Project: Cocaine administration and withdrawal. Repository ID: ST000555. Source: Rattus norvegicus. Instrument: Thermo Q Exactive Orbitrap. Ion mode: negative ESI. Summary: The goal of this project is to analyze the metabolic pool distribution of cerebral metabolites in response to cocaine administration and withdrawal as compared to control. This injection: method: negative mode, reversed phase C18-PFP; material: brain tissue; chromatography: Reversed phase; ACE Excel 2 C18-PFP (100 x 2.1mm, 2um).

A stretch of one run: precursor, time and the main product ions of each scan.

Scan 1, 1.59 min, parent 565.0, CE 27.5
282.2   999

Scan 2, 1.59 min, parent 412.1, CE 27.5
283.1   999
134.9   333
128.0   74

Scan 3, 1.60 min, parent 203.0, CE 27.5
173.0   999
122.9   460
160.0   100
174.0   85
203.0   66
120.9   52

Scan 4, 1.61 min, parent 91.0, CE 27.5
91.0   999
70.9   90
59.0   59
89.0   34

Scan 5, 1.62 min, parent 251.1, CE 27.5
134.9   999
135.9   47
161.0   45

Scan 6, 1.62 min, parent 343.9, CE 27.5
300.0   999
190.0   420
302.1   215
282.1   214
326.2   138
285.1   118
299.0   69
233.8   65
258.1   64
150.9   41

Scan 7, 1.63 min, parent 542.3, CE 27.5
470.2   999
425.2   395
524.3   328
471.3   187
452.2   180
290.1   159
453.2   132
426.3   100
179.0   68
362.2   66
380.2   61
445.2   60
525.2   58
498.2   52
505.9   49
221.0   49
523.2   48

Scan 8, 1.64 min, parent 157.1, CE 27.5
115.0   999
157.0   389

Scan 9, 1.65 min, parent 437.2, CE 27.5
419.2   999
308.1   305
362.1   278
420.3   200
290.1   109
128.0   83
363.2   61
309.2   42

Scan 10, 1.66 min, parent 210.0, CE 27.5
192.0   999

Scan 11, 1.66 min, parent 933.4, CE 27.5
915.3   999
916.3   434
743.3   70
897.3   59

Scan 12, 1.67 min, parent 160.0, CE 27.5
160.0   999
116.0   6
